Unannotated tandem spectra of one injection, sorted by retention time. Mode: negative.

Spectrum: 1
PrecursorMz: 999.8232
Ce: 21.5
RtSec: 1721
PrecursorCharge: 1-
peak_mz: [69.970, 69.975, 191.012, 721.836]
RelativeIntensity: [534, 999, 135, 169]

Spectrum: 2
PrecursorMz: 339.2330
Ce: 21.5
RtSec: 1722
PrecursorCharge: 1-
peak_mz: [163.111, 339.233]
RelativeIntensity: [38, 999]

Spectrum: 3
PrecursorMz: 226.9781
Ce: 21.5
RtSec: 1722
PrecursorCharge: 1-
peak_mz: [68.994, 112.984]
RelativeIntensity: [74, 999]

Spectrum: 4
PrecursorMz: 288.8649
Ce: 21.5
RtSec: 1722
peak_mz: [116.857, 117.119, 162.887, 256.875, 257.875, 288.864]
RelativeIntensity: [11, 11, 100, 999, 13, 38]

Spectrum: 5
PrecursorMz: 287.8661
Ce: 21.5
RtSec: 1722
peak_mz: [112.984, 161.889, 255.876, 255.904, 256.874, 287.865]
RelativeIntensity: [15, 90, 999, 21, 19, 19]

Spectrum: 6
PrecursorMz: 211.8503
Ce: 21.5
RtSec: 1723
peak_mz: [77.092, 118.923, 128.869, 167.106, 176.882, 179.858, 180.858, 211.849]
RelativeIntensity: [16, 55, 16, 35, 16, 999, 373, 186]

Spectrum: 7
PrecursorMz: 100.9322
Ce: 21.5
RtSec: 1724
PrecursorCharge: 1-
peak_mz: [57.033, 100.932]
RelativeIntensity: [25, 999]

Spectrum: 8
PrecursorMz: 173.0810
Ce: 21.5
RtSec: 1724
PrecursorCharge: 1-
peak_mz: [59.012, 61.044, 76.957, 78.953, 105.080, 111.080, 112.083, 112.984, 127.112, 128.880, 129.055, 129.090, 129.878, 136.861, 173.081]
RelativeIntensity: [68, 23, 40, 84, 26, 533, 30, 145, 40, 55, 41, 48, 135, 28, 999]

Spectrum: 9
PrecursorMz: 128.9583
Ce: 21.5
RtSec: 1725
peak_mz: [62.937, 64.963, 77.057, 85.028, 101.023, 110.946, 124.880]
RelativeIntensity: [216, 230, 211, 999, 430, 247, 221]

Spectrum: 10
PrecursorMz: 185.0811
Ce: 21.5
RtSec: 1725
peak_mz: [54.946, 97.065, 113.095, 125.096, 127.888, 138.889, 139.888, 140.899, 141.054, 141.091, 141.904, 156.894, 185.081]
RelativeIntensity: [60, 94, 65, 232, 60, 114, 75, 739, 66, 589, 93, 999, 504]

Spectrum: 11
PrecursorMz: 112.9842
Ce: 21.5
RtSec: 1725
peak_mz: [59.049, 68.994, 71.053, 112.984]
RelativeIntensity: [21, 999, 12, 93]

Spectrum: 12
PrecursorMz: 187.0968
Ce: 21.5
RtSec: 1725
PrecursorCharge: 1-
peak_mz: [51.942, 59.012, 99.924, 100.932, 112.984, 115.919, 116.927, 125.060, 125.096, 126.099, 141.127, 142.897, 143.071, 143.898, 158.892, 159.893, 169.085, 182.199, 187.097]
RelativeIntensity: [10, 22, 36, 22, 12, 27, 15, 12, 491, 40, 15, 115, 28, 138, 170, 204, 18, 11, 999]

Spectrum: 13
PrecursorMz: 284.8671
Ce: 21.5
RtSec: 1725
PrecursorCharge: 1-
peak_mz: [68.995, 75.007, 112.984, 122.838, 158.889, 252.877, 252.916, 284.867]
RelativeIntensity: [14, 12, 70, 13, 82, 999, 20, 37]

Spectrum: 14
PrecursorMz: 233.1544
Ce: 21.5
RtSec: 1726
peak_mz: [83.049, 97.064, 112.984, 129.018, 137.003, 138.999, 157.884, 159.066, 159.892, 188.942, 200.866, 200.939, 201.864, 201.940, 229.811, 233.155]
RelativeIntensity: [11, 13, 64, 10, 19, 242, 11, 21, 18, 40, 25, 46, 17, 36, 9, 999]

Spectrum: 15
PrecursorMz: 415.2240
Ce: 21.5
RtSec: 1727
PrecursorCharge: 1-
peak_mz: [71.122, 71.126, 91.494, 112.984, 280.509, 350.339]
RelativeIntensity: [865, 999, 320, 503, 350, 328]

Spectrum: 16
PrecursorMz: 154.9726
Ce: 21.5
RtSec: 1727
peak_mz: [58.990, 60.986, 68.994, 101.037, 111.044, 111.080, 112.984, 154.973]
RelativeIntensity: [113, 262, 176, 17, 15, 13, 999, 27]

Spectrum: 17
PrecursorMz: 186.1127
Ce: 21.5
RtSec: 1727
peak_mz: [54.914, 57.974, 112.984, 115.920, 125.096, 127.888, 139.888, 141.903, 142.122, 142.897, 143.070, 158.892, 169.086, 186.113]
RelativeIntensity: [16, 18, 18, 22, 569, 27, 39, 35, 25, 127, 25, 257, 19, 999]

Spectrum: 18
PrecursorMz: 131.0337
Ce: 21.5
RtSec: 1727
peak_mz: [59.012, 71.050, 85.064, 87.044, 99.925, 113.925, 131.034]
RelativeIntensity: [201, 684, 241, 999, 168, 412, 285]

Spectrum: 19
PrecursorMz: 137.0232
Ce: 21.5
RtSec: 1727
peak_mz: [93.033, 93.044, 108.020, 137.023]
RelativeIntensity: [771, 220, 196, 999]

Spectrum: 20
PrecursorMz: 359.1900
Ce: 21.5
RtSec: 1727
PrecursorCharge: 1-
peak_mz: [52.937, 70.987, 112.984, 114.883, 233.165, 295.184]
RelativeIntensity: [166, 999, 599, 215, 561, 269]

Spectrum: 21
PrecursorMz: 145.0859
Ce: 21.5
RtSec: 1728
peak_mz: [66.021, 83.049, 99.080, 99.924, 100.932, 101.059, 101.932, 115.919, 116.919, 116.927, 145.085]
RelativeIntensity: [22, 211, 125, 35, 315, 205, 51, 999, 104, 50, 173]

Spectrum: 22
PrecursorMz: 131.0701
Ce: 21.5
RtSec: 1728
peak_mz: [85.064, 87.044, 99.924, 113.925, 131.070]
RelativeIntensity: [412, 999, 292, 492, 851]

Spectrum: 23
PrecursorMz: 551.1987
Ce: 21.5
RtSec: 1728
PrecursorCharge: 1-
peak_mz: [68.994, 69.435, 112.984]
RelativeIntensity: [111, 70, 999]

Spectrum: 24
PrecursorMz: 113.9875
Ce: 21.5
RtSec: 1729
peak_mz: [57.033, 59.049, 68.994, 69.998, 70.028, 97.930, 113.988]
RelativeIntensity: [28, 48, 999, 909, 25, 39, 180]

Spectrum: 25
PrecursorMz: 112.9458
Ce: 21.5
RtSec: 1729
peak_mz: [59.049, 68.994]
RelativeIntensity: [24, 999]

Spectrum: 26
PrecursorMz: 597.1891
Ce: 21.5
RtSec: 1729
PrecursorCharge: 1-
peak_mz: [70.036, 70.930, 70.935, 74.874, 91.021, 100.932, 112.984, 115.919, 150.173, 158.974, 424.164]
RelativeIntensity: [45, 240, 112, 51, 100, 109, 189, 437, 54, 999, 54]

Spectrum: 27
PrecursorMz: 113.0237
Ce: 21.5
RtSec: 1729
peak_mz: [57.033, 59.049, 68.994]
RelativeIntensity: [11, 21, 999]

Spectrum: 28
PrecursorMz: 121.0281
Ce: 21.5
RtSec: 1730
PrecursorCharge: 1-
peak_mz: [56.955, 61.987, 70.890, 94.028, 121.028]
RelativeIntensity: [19, 23, 80, 36, 999]

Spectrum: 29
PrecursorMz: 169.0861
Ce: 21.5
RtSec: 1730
peak_mz: [71.049, 97.064, 123.080, 125.059, 125.096, 132.867, 134.864, 169.086]
RelativeIntensity: [108, 79, 31, 104, 999, 46, 110, 413]

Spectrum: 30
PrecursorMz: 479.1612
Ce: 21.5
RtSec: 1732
peak_mz: [89.023, 220.781, 232.043, 268.993, 344.175, 345.176, 389.165]
RelativeIntensity: [23, 18, 23, 18, 22, 999, 45]

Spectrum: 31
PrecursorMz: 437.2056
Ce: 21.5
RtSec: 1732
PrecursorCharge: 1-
peak_mz: [68.994, 94.897, 112.984, 116.097, 125.942, 347.178, 383.208, 389.232]
RelativeIntensity: [92, 21, 999, 29, 28, 45, 28, 25]

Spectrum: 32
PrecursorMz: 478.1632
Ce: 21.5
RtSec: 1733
peak_mz: [83.999, 246.248, 343.175, 344.178, 426.159]
RelativeIntensity: [45, 50, 84, 999, 53]

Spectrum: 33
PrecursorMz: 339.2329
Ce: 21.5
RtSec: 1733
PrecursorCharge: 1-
peak_mz: [163.112, 339.233]
RelativeIntensity: [39, 999]

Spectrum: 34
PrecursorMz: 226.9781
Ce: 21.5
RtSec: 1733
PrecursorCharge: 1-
peak_mz: [68.994, 112.984]
RelativeIntensity: [71, 999]

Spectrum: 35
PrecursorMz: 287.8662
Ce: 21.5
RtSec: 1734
peak_mz: [55.013, 120.014, 161.888, 194.930, 255.876, 255.904, 256.876, 287.866]
RelativeIntensity: [11, 10, 89, 12, 999, 23, 33, 28]

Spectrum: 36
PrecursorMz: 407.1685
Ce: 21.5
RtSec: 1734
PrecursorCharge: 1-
peak_mz: [68.994, 71.086, 71.090, 83.877, 94.074, 98.050, 103.999, 104.024, 112.984, 347.157]
RelativeIntensity: [55, 92, 53, 30, 30, 27, 37, 29, 999, 35]

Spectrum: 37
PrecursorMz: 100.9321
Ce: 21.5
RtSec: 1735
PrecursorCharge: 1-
peak_mz: [57.033, 80.019, 100.932]
RelativeIntensity: [21, 17, 999]

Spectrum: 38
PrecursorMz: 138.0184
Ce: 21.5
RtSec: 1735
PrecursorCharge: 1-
peak_mz: [76.074, 96.958, 108.020, 111.007, 138.018]
RelativeIntensity: [15, 22, 103, 34, 999]

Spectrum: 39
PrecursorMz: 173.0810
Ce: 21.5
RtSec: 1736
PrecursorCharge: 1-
peak_mz: [57.033, 59.012, 76.958, 78.953, 99.924, 111.080, 112.984, 127.112, 128.879, 128.938, 129.054, 129.091, 129.878, 173.081]
RelativeIntensity: [34, 81, 31, 68, 42, 695, 134, 52, 28, 22, 45, 35, 115, 999]

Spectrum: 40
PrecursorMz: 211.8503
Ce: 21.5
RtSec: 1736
peak_mz: [61.985, 112.985, 118.923, 130.943, 155.033, 167.107, 176.880, 179.858, 180.858, 211.848]
RelativeIntensity: [14, 13, 76, 12, 13, 40, 15, 999, 459, 165]

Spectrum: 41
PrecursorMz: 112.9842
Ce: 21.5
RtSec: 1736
peak_mz: [59.049, 68.994, 112.984]
RelativeIntensity: [20, 999, 90]

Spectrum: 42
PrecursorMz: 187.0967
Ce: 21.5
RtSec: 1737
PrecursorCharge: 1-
peak_mz: [59.012, 99.924, 100.932, 115.919, 116.927, 123.166, 125.060, 125.096, 126.099, 129.113, 142.897, 143.107, 143.898, 158.892, 159.893, 169.087, 176.073, 187.097]
RelativeIntensity: [15, 35, 19, 33, 19, 13, 17, 479, 41, 14, 85, 17, 132, 151, 171, 20, 12, 999]

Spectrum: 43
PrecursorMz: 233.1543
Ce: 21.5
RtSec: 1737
peak_mz: [83.049, 97.064, 112.984, 120.081, 137.003, 138.999, 143.926, 149.877, 158.893, 158.930, 159.065, 159.893, 188.942, 200.866, 200.939, 201.863, 201.940, 233.152]
RelativeIntensity: [12, 16, 100, 13, 19, 249, 11, 10, 17, 10, 21, 17, 65, 37, 76, 26, 56, 999]

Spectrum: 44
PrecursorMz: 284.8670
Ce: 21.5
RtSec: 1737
peak_mz: [53.923, 112.984, 158.889, 252.856, 252.877, 284.867]
RelativeIntensity: [13, 65, 97, 11, 999, 33]

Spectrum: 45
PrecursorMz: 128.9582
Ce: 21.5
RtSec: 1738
peak_mz: [61.987, 85.028, 101.023]
RelativeIntensity: [233, 999, 297]

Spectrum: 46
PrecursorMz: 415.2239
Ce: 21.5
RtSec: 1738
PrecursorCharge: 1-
peak_mz: [93.111, 99.910, 133.843, 145.863, 145.875, 150.018, 152.937, 156.840, 190.812, 233.981]
RelativeIntensity: [793, 787, 839, 924, 999, 819, 859, 964, 939, 869]

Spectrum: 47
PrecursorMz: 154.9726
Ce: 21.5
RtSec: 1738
peak_mz: [58.990, 60.986, 68.994, 101.037, 111.044, 111.080, 112.984, 154.973]
RelativeIntensity: [115, 274, 179, 19, 11, 17, 999, 20]

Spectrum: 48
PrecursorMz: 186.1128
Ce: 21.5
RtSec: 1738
peak_mz: [50.995, 53.038, 66.019, 112.984, 115.919, 125.096, 139.888, 141.904, 142.094, 142.897, 143.071, 152.045, 158.892, 169.085, 186.113]
RelativeIntensity: [16, 19, 15, 43, 23, 564, 22, 26, 23, 132, 19, 19, 191, 22, 999]

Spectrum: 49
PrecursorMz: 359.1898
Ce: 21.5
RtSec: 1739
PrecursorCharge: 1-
peak_mz: [53.023, 108.877, 112.984, 141.091, 233.165, 359.187]
RelativeIntensity: [272, 310, 999, 332, 921, 430]

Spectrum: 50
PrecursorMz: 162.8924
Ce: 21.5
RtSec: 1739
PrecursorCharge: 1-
peak_mz: [70.071, 118.992, 119.049, 162.893]
RelativeIntensity: [156, 65, 58, 999]

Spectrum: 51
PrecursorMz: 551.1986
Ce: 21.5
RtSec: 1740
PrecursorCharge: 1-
peak_mz: [68.994, 70.911, 70.915, 112.984]
RelativeIntensity: [101, 11, 14, 999]

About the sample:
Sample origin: Solanum lycopersicum
Instrument: Thermo Q Exactive Plus Orbitrap
Study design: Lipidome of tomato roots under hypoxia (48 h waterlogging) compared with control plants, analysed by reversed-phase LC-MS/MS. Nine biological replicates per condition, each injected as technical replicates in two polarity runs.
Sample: treatment: hypoxia (48 h waterlogging); extract: isopropanol/chloroform/methanol lipid extraction; method: C30 reversed phase, negative mode; material: roots; strain: Moneymaker
Study: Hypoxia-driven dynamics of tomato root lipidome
